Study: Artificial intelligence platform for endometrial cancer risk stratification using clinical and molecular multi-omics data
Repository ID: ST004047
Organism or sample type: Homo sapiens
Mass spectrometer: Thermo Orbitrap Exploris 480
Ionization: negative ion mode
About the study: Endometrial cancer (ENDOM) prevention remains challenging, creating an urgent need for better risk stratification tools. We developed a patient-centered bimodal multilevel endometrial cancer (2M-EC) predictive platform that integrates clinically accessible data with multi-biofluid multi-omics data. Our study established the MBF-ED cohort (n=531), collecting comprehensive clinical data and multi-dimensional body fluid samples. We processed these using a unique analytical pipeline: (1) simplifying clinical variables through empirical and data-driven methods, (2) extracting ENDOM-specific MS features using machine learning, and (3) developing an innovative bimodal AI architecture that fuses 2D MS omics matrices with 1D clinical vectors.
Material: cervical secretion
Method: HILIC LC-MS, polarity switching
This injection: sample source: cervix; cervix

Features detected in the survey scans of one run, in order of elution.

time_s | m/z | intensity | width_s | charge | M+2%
114 | 231.124 | 4.9e5 | 9 | - | -
114 | 243.124 | 3.2e5 | 10 | - | -
114 | 93.035 | 2.9e5 | 26 | - | -
114 | 210.016 | 2.2e5 | 13 | - | -
114 | 365.231 | 2.2e5 | 26 | - | -
115 | 87.045 | 1.8e6 | 3 | - | -
115 | 257.239 | 2.2e5 | 25 | - | -
116 | 73.030 | 1.9e6 | 11 | - | -
116 | 698.514 | 6.8e5 | 13 | 1 | -
116 | 171.986 | 4.4e5 | 22 | - | -
116 | 265.057 | 3.2e5 | 25 | - | -
116 | 828.572 | 2.3e5 | 13 | - | -
116 | 843.595 | 2.5e6 | 15 | - | -
116 | 511.305 | 6.6e5 | 11 | - | -
116 | 463.343 | 4.2e5 | 11 | - | -
116 | 700.527 | 3.6e5 | 13 | - | -
116 | 190.036 | 3.3e5 | 22 | - | -
116 | 249.063 | 2.9e5 | 18 | - | -
116 | 265.081 | 2.2e5 | 10 | - | -
117 | 87.045 | 2.3e6 | 4 | - | -
117 | 738.508 | 6.9e5 | 24 | 1 | -
117 | 280.067 | 5.0e5 | 15 | - | -
117 | 210.088 | 3.8e5 | 12 | - | -
117 | 177.030 | 2.3e5 | 25 | - | -
117 | 226.019 | 2.2e5 | 33 | - | -
118 | 214.109 | 2.4e5 | 6 | - | -
118 | 324.130 | 2.4e5 | 19 | - | -
118 | 169.012 | 1.3e6 | 36 | - | -
118 | 297.066 | 8.6e5 | 17 | - | -
118 | 121.980 | 2.2e5 | 17 | - | -
119 | 224.023 | 2.5e6 | 32 | - | -
119 | 509.288 | 1.2e6 | 11 | 1 | -
119 | 128.072 | 7.1e5 | 24 | - | -
119 | 605.406 | 3.7e5 | 26 | - | -
119 | 482.262 | 3.1e5 | 13 | - | -
119 | 194.013 | 3.0e5 | 14 | - | -
119 | 353.178 | 2.3e5 | 9 | - | -
119 | 285.132 | 2.2e5 | 13 | - | -
120 | 391.286 | 9.0e5 | 21 | - | -
120 | 830.588 | 4.3e5 | 13 | 1 | -
120 | 360.239 | 2.2e5 | 26 | - | -
120 | 280.132 | 4.2e5 | 9 | - | -
120 | 453.297 | 4.0e5 | 16 | - | -
120 | 591.390 | 2.4e5 | 28 | - | -
120 | 181.160 | 2.2e5 | 7 | - | -
121 | 225.150 | 1.2e6 | 9 | - | -
121 | 847.583 | 4.8e5 | 17 | 1 | -
121 | 95.976 | 3.9e5 | 44 | - | -
121 | 199.022 | 2.8e5 | 29 | - | -
121 | 131.078 | 2.2e5 | 8 | - | -
122 | 478.317 | 9.8e5 | 15 | 1 | -
122 | 352.174 | 9.6e5 | 9 | - | -
122 | 365.269 | 4.0e5 | 9 | - | -
122 | 224.166 | 3.3e5 | 13 | - | -
122 | 392.289 | 2.6e5 | 23 | - | -
122 | 264.158 | 2.9e6 | 9 | 1 | -
122 | 324.179 | 8.0e5 | 9 | - | -
122 | 820.598 | 3.9e5 | 14 | - | -
123 | 73.030 | 1.9e6 | 13 | - | -
123 | 213.074 | 1.0e6 | 19 | - | -
123 | 135.066 | 3.9e5 | 9 | - | -
123 | 180.030 | 3.7e5 | 17 | - | -
124 | 846.579 | 7.9e5 | 15 | - | -
124 | 522.380 | 4.6e5 | 12 | - | -
124 | 174.056 | 2.6e5 | 17 | - | -
124 | 743.543 | 2.5e6 | 14 | - | -
124 | 744.553 | 2.0e6 | 14 | 1 | -
124 | 844.567 | 1.4e6 | 13 | 1 | -
124 | 802.598 | 6.8e5 | 13 | 1 | -
124 | 728.560 | 4.5e5 | 15 | - | -
124 | 155.083 | 4.1e5 | 26 | - | -
124 | 804.611 | 3.0e5 | 17 | - | -
124 | 888.633 | 2.6e5 | 13 | - | -
124 | 289.050 | 2.5e5 | 15 | - | -
124 | 557.294 | 2.2e5 | 11 | - | -
125 | 450.323 | 1.6e6 | 12 | 1 | -
125 | 143.071 | 4.8e5 | 17 | - | -
125 | 177.023 | 3.6e5 | 22 | - | -
125 | 154.947 | 2.9e5 | 11 | - | -
125 | 494.385 | 2.8e5 | 10 | - | -
125 | 314.065 | 2.6e5 | 30 | - | -
125 | 100.040 | 2.6e5 | 30 | - | -
125 | 900.591 | 2.2e5 | 11 | - | -
126 | 126.002 | 8.2e5 | 22 | - | -
126 | 819.550 | 4.0e5 | 14 | - | -
126 | 195.088 | 3.7e5 | 7 | - | -
126 | 96.020 | 3.6e5 | 13 | - | -
126 | 101.007 | 3.0e5 | 25 | - | -
126 | 232.925 | 2.6e5 | 14 | - | -
126 | 114.056 | 2.6e5 | 22 | - | -
126 | 425.302 | 2.3e5 | 10 | - | -
126 | 86.025 | 1.0e6 | 87 | - | -
126 | 87.012 | 5.0e5 | 11 | - | -
126 | 250.145 | 3.0e5 | 20 | - | -
126 | 127.040 | 2.3e5 | 21 | - | -
126 | 618.547 | 2.2e5 | 9 | - | -
127 | 740.523 | 1.2e6 | 14 | 1 | -
127 | 507.273 | 4.6e5 | 11 | 1 | -
127 | 898.578 | 4.1e5 | 13 | 1 | -
127 | 137.036 | 3.2e5 | 21 | - | -
127 | 90.732 | 3.1e5 | 12 | - | -
127 | 175.025 | 2.6e5 | 34 | - | -
128 | 72.009 | 8.9e5 | 87 | - | -
128 | 814.560 | 7.1e5 | 14 | 1 | -
128 | 408.312 | 4.0e5 | 11 | - | -
128 | 746.560 | 2.3e5 | 11 | - | -
128 | 128.018 | 2.0e6 | 25 | - | -
128 | 177.040 | 6.7e5 | 19 | - | -
128 | 172.958 | 4.6e5 | 15 | - | -
128 | 83.991 | 3.2e5 | 25 | - | -
128 | 230.067 | 2.5e5 | 22 | - | -
128 | 150.031 | 2.5e5 | 12 | - | -
129 | 75.009 | 2.2e6 | 34 | - | -
129 | 131.035 | 3.6e5 | 26 | - | -
130 | 85.029 | 2.3e6 | 7 | - | -
130 | 361.236 | 4.9e5 | 17 | - | -
130 | 173.118 | 3.9e5 | 13 | - | -
130 | 149.028 | 2.8e6 | 15 | - | -
130 | 124.991 | 2.1e6 | 4 | - | -
130 | 156.991 | 7.3e5 | 22 | - | -
130 | 286.070 | 3.5e5 | 13 | - | -
130 | 271.076 | 3.4e5 | 18 | - | -
130 | 169.087 | 2.7e5 | 27 | - | -
131 | 790.562 | 7.0e5 | 7 | 1 | -
131 | 248.035 | 2.4e5 | 23 | - | -
132 | 185.082 | 2.2e5 | 18 | - | -
132 | 158.061 | 1.1e6 | 22 | - | -
132 | 498.290 | 3.4e5 | 23 | - | -
132 | 199.059 | 2.6e5 | 5 | - | -
132 | 186.056 | 2.5e5 | 28 | - | -
133 | 99.009 | 9.3e5 | 7 | - | -
133 | 233.104 | 3.0e5 | 13 | - | -
133 | 226.048 | 2.8e5 | 15 | - | -
133 | 71.050 | 2.2e5 | 8 | - | -
133 | 291.072 | 2.2e5 | 12 | - | -
134 | 426.278 | 2.3e5 | 4 | - | -
134 | 398.283 | 1.6e6 | 5 | 1 | 30
134 | 483.273 | 4.9e5 | 11 | - | -
134 | 144.967 | 4.1e5 | 4 | - | -
134 | 189.030 | 2.6e5 | 3 | - | -
135 | 716.523 | 8.1e5 | 11 | 1 | -
135 | 376.220 | 2.4e5 | 13 | - | -
135 | 714.508 | 6.9e5 | 11 | 1 | -
135 | 116.972 | 6.8e5 | 5 | - | -
135 | 357.998 | 4.4e5 | 4 | - | -
135 | 262.025 | 4.3e5 | 5 | - | -
135 | 252.135 | 2.6e5 | 38 | - | -
136 | 226.012 | 9.1e5 | 14 | - | -
136 | 119.947 | 6.4e5 | 7 | - | -
136 | 469.365 | 3.3e5 | 11 | - | -
136 | 172.007 | 3.1e5 | 7 | - | -
136 | 228.009 | 3.0e5 | 12 | - | -
136 | 121.944 | 2.2e5 | 5 | - | -
137 | 792.530 | 2.2e6 | 11 | 1 | 45
137 | 374.222 | 7.3e5 | 12 | - | -
137 | 766.510 | 5.0e5 | 4 | 1 | 44
137 | 177.913 | 4.0e5 | 5 | - | -
137 | 461.327 | 2.4e5 | 10 | - | -
137 | 190.026 | 2.3e5 | 27 | - | -
138 | 401.049 | 5.5e5 | 17 | - | -
138 | 196.843 | 5.0e5 | 13 | - | -
138 | 256.130 | 5.0e5 | 12 | - | -
138 | 268.801 | 3.9e5 | 7 | - | -
138 | 198.840 | 3.6e5 | 7 | - | -
138 | 300.749 | 3.5e5 | 7 | - | -
138 | 282.778 | 3.3e5 | 9 | - | -
138 | 270.798 | 3.0e5 | 6 | - | -
138 | 446.134 | 3.0e5 | 8 | - | -
138 | 302.746 | 3.0e5 | 7 | - | -
138 | 596.497 | 2.7e5 | 17 | - | -
138 | 266.804 | 2.3e5 | 7 | - | -
138 | 378.232 | 8.0e5 | 11 | - | -
138 | 228.160 | 5.7e5 | 27 | - | -
138 | 284.775 | 5.4e5 | 7 | - | -
138 | 286.772 | 3.9e5 | 7 | - | -
138 | 210.842 | 3.0e5 | 8 | - | -
138 | 214.021 | 2.6e5 | 11 | - | -
138 | 198.017 | 2.5e5 | 11 | - | -
138 | 152.884 | 2.4e5 | 13 | - | -
138 | 225.046 | 2.3e5 | 27 | - | -
138 | 232.011 | 2.3e5 | 17 | - | -
139 | 185.022 | 2.2e6 | 12 | - | -
139 | 311.140 | 9.3e5 | 8 | - | -
139 | 467.374 | 9.2e5 | 10 | 1 | -
139 | 187.019 | 8.1e5 | 13 | - | -
139 | 228.994 | 6.4e5 | 14 | - | -
139 | 591.463 | 6.0e5 | 17 | 1 | -
139 | 504.273 | 5.6e5 | 29 | - | -
139 | 178.073 | 5.4e5 | 14 | - | -
139 | 232.029 | 5.3e5 | 15 | - | -
139 | 531.076 | 5.0e5 | 19 | 1 | 31
139 | 498.344 | 4.8e5 | 18 | - | -
139 | 229.012 | 4.5e5 | 17 | - | -
139 | 437.327 | 2.6e5 | 9 | - | -
139 | 298.752 | 2.4e5 | 6 | - | -
139 | 224.819 | 2.3e5 | 7 | - | -
140 | 96.922 | 2.2e6 | 11 | - | -
140 | 419.259 | 2.0e6 | 18 | 1 | -
140 | 293.055 | 1.8e6 | 10 | 1 | 34
140 | 243.028 | 1.3e6 | 15 | - | -
140 | 371.039 | 1.1e6 | 19 | 1 | 35
140 | 257.078 | 7.9e5 | 13 | - | -
140 | 517.390 | 7.0e5 | 12 | - | -
140 | 223.049 | 6.7e5 | 13 | - | -
140 | 445.332 | 6.6e5 | 10 | 1 | -
140 | 337.069 | 5.8e5 | 9 | - | -
140 | 465.359 | 5.5e5 | 12 | 1 | -
140 | 463.343 | 5.3e5 | 12 | 1 | -
140 | 519.406 | 4.6e5 | 11 | - | -
140 | 389.049 | 4.6e5 | 26 | - | -
140 | 573.452 | 4.3e5 | 11 | 1 | -
140 | 276.030 | 3.8e5 | 21 | - | -
140 | 208.986 | 3.8e5 | 11 | - | -
140 | 575.468 | 3.0e5 | 9 | - | -
140 | 493.390 | 2.9e5 | 11 | - | -
140 | 367.080 | 2.4e5 | 9 | - | -
140 | 199.109 | 2.3e5 | 20 | - | -
140 | 567.463 | 2.3e5 | 11 | - | -
140 | 521.421 | 2.3e5 | 18 | - | -
140 | 226.816 | 2.3e5 | 7 | - | -
140 | 228.028 | 3.2e6 | 18 | 1 | 34
140 | 226.996 | 1.6e6 | 14 | - | -
140 | 155.866 | 1.1e6 | 18 | - | -
140 | 593.479 | 1.1e6 | 15 | 1 | -
140 | 595.494 | 6.9e5 | 13 | - | -
140 | 206.021 | 2.2e5 | 17 | - | -
141 | 125.995 | 2.9e5 | 24 | - | -
141 | 245.096 | 2.7e5 | 27 | - | -
141 | 185.004 | 2.5e5 | 17 | - | -
141 | 388.218 | 2.4e5 | 8 | - | -
141 | 379.236 | 2.3e5 | 11 | - | -
142 | 110.899 | 3.0e6 | 11 | - | -
142 | 112.896 | 6.1e5 | 13 | - | -
142 | 126.987 | 5.1e5 | 22 | - | -
142 | 491.374 | 3.5e5 | 29 | - | -
142 | 287.044 | 2.9e5 | 26 | - | -
142 | 518.393 | 2.8e5 | 9 | - | -
142 | 300.204 | 3.0e5 | 9 | - | -
142 | 150.890 | 2.2e5 | 15 | - | -
144 | 298.208 | 4.6e5 | 9 | - | -
145 | 118.001 | 2.5e5 | 16 | - | -
145 | 116.004 | 3.8e5 | 16 | - | -
145 | 240.046 | 2.5e5 | 12 | - | -
146 | 172.842 | 2.2e5 | 21 | - | -
147 | 153.869 | 1.4e6 | 19 | - | -
147 | 238.049 | 8.3e5 | 11 | - | -
149 | 70.946 | 1.4e6 | 10 | - | -
149 | 822.506 | 2.9e5 | 7 | 1 | -
150 | 168.034 | 2.3e6 | 12 | 1 | 7
151 | 317.066 | 5.3e5 | 12 | - | -
151 | 775.547 | 7.1e5 | 15 | - | -
151 | 421.227 | 2.2e5 | 7 | - | -
153 | 772.528 | 7.9e5 | 14 | - | -
153 | 162.839 | 5.4e5 | 4 | - | -
153 | 160.842 | 4.6e5 | 8 | - | -
155 | 852.568 | 3.6e5 | 11 | - | -
155 | 824.536 | 3.4e5 | 9 | 1 | -
155 | 980.677 | 2.5e5 | 7 | - | -
155 | 748.528 | 3.2e6 | 14 | 1 | -
155 | 750.543 | 3.1e6 | 14 | 1 | -
155 | 302.035 | 2.1e6 | 30 | 1 | -
155 | 774.544 | 1.4e6 | 15 | - | -
155 | 800.535 | 1.3e6 | 10 | 1 | -
155 | 776.560 | 1.1e6 | 14 | 1 | -
155 | 826.552 | 7.7e5 | 11 | 1 | -
155 | 866.545 | 6.0e5 | 11 | 1 | -
155 | 854.583 | 4.9e5 | 11 | - | -
155 | 773.532 | 4.5e5 | 14 | - | -
155 | 856.597 | 4.1e5 | 12 | 1 | -
155 | 804.471 | 2.9e5 | 8 | - | -
155 | 392.230 | 2.2e5 | 5 | - | -
156 | 828.568 | 2.1e6 | 9 | 1 | -
156 | 864.530 | 2.9e5 | 9 | 1 | -
156 | 837.507 | 2.5e5 | 6 | - | -
157 | 778.578 | 1.5e6 | 9 | 1 | -
157 | 831.571 | 4.2e5 | 5 | - | -
157 | 805.558 | 3.5e5 | 3 | - | -
157 | 792.551 | 1.6e6 | 5 | - | -
157 | 868.562 | 1.3e6 | 9 | 1 | 58
157 | 780.471 | 2.7e5 | 11 | - | -
157 | 806.484 | 2.3e5 | 6 | - | -
158 | 794.573 | 1.8e6 | 7 | 1 | -
158 | 303.233 | 4.6e5 | 11 | - | -
158 | 806.565 | 4.0e5 | 3 | - | -
159 | 89.024 | 2.6e6 | 18 | - | -
159 | 111.020 | 7.4e5 | 3 | - | -
159 | 720.497 | 4.7e5 | 9 | 1 | -
159 | 789.525 | 2.8e5 | 10 | - | -
159 | 898.488 | 2.4e5 | 10 | - | -
159 | 839.002 | 2.2e5 | 13 | - | -
159 | 116.928 | 2.3e6 | 5 | - | -
159 | 723.516 | 2.2e6 | 11 | - | -
159 | 830.577 | 1.1e6 | 11 | 1 | -
159 | 300.031 | 9.4e5 | 8 | - | -
159 | 302.044 | 9.3e5 | 29 | - | -
159 | 110.024 | 6.1e5 | 3 | - | -
159 | 874.490 | 5.0e5 | 10 | 1 | -
159 | 261.007 | 3.4e5 | 11 | - | -
159 | 858.607 | 2.7e5 | 13 | - | -
160 | 790.540 | 3.2e6 | 9 | 1 | -
160 | 802.551 | 2.0e6 | 10 | 1 | -
160 | 752.559 | 1.9e6 | 10 | 1 | -
160 | 796.585 | 8.5e5 | 9 | 1 | -
160 | 780.592 | 6.2e5 | 8 | 1 | -
160 | 350.247 | 4.7e5 | 9 | - | -
160 | 300.022 | 3.6e5 | 22 | - | -
160 | 85.172 | 3.5e5 | 11 | - | -
160 | 890.463 | 2.9e5 | 11 | - | -
160 | 736.527 | 2.3e5 | 11 | - | -
161 | 764.524 | 1.4e6 | 10 | - | -
161 | 788.524 | 5.4e5 | 10 | - | -
161 | 90.727 | 4.2e5 | 9 | - | -
161 | 89.024 | 2.7e6 | 3 | - | -
161 | 814.514 | 6.8e5 | 9 | 1 | -
161 | 91.174 | 2.2e5 | 7 | - | -
162 | 754.575 | 1.7e6 | 9 | 1 | -
162 | 724.527 | 1.5e6 | 12 | 1 | -
162 | 806.579 | 1.1e6 | 8 | 1 | 42
162 | 847.577 | 7.0e5 | 5 | 1 | 32
162 | 245.067 | 6.2e5 | 9 | - | -
162 | 122.025 | 4.4e5 | 9 | - | -
162 | 894.479 | 2.3e5 | 3 | - | -
163 | 726.544 | 1.1e6 | 11 | 1 | -
163 | 281.248 | 5.4e5 | 12 | - | -
163 | 281.016 | 2.4e5 | 9 | - | -
163 | 804.567 | 2.3e6 | 8 | 1 | -
163 | 765.527 | 7.2e5 | 9 | - | -
163 | 85.396 | 2.9e5 | 9 | - | -
163 | 1050.018 | 2.8e5 | 16 | - | -
163 | 153.031 | 2.8e5 | 7 | - | -
163 | 85.620 | 2.3e5 | 6 | - | -
164 | 110.025 | 3.0e6 | 8 | - | -
164 | 762.507 | 1.4e6 | 8 | 1 | -
164 | 698.513 | 9.1e5 | 9 | 1 | -
164 | 82.030 | 8.1e5 | 9 | - | -
164 | 152.035 | 7.3e5 | 9 | - | -
164 | 756.590 | 7.2e5 | 9 | 1 | -
164 | 756.551 | 4.1e5 | 5 | 1 | -
164 | 90.951 | 4.0e5 | 8 | - | -
164 | 777.538 | 3.4e5 | 7 | - | -
164 | 877.507 | 3.0e5 | 7 | - | -
164 | 892.470 | 3.0e5 | 10 | - | -
164 | 172.021 | 2.8e5 | 10 | - | -
164 | 91.062 | 2.5e5 | 4 | - | -
165 | 796.544 | 2.8e6 | 7 | 1 | 14
165 | 116.929 | 2.2e6 | 9 | - | -
165 | 200.056 | 1.8e6 | 9 | - | -
165 | 738.507 | 1.0e6 | 9 | 1 | -
165 | 170.024 | 7.5e5 | 10 | - | -
165 | 878.508 | 5.5e5 | 8 | 1 | 65
165 | 730.573 | 5.2e5 | 7 | 1 | -
165 | 246.093 | 3.3e5 | 12 | - | -
165 | 836.508 | 2.5e5 | 13 | - | -
165 | 728.559 | 1.6e6 | 7 | 1 | -
165 | 140.035 | 6.0e5 | 8 | - | -
165 | 164.058 | 5.4e5 | 9 | - | -
165 | 850.489 | 5.3e5 | 8 | 1 | -
165 | 700.527 | 4.7e5 | 12 | 1 | -
165 | 866.463 | 4.3e5 | 7 | - | -
165 | 945.510 | 3.9e5 | 20 | - | -
165 | 88.171 | 3.5e5 | 7 | - | -
165 | 839.003 | 2.9e5 | 13 | - | -
165 | 870.471 | 2.7e5 | 5 | - | -
165 | 244.059 | 2.4e5 | 11 | - | -
165 | 479.278 | 2.3e5 | 11 | - | -
166 | 740.523 | 2.2e6 | 7 | 1 | -
166 | 778.550 | 1.5e6 | 7 | 1 | 40
166 | 790.511 | 1.2e6 | 5 | 1 | -
166 | 88.060 | 7.0e5 | 7 | - | -
166 | 82.505 | 5.7e5 | 7 | - | -
166 | 868.464 | 3.6e5 | 6 | - | -
166 | 754.536 | 3.1e5 | 9 | - | -
166 | 702.542 | 2.6e5 | 7 | - | -
166 | 88.284 | 2.5e5 | 5 | - | -
166 | 82.617 | 2.3e5 | 7 | - | -
167 | 70.946 | 1.7e6 | 16 | - | -
167 | 257.078 | 9.5e5 | 13 | - | -
167 | 947.008 | 3.1e5 | 5 | - | -
167 | 852.491 | 4.9e5 | 8 | 1 | 51
167 | 978.681 | 2.6e5 | 8 | - | -
168 | 460.992 | 2.4e5 | 21 | - | -
169 | 716.523 | 1.2e6 | 8 | 1 | 22
169 | 244.096 | 9.9e5 | 13 | - | -
169 | 70.946 | 2.0e6 | 5 | - | -
169 | 89.970 | 9.3e5 | 30 | - | -
169 | 714.507 | 6.1e5 | 8 | 1 | -
169 | 766.511 | 5.3e5 | 3 | 1 | 86
169 | 840.002 | 3.7e5 | 7 | - | -
169 | 694.001 | 3.2e5 | 15 | - | -
169 | 464.986 | 2.9e5 | 27 | - | -
169 | 74.940 | 2.7e5 | 28 | - | -
169 | 824.519 | 2.6e5 | 5 | - | -
169 | 785.003 | 2.6e5 | 4 | - | -
169 | 90.028 | 2.2e5 | 5 | - | -
170 | 142.973 | 1.9e6 | 29 | - | -
170 | 838.505 | 3.7e5 | 15 | - | -
170 | 836.008 | 3.3e5 | 16 | - | -
170 | 108.920 | 2.8e5 | 28 | - | -
171 | 944.511 | 3.7e5 | 15 | - | -
171 | 499.656 | 3.4e5 | 9 | - | -
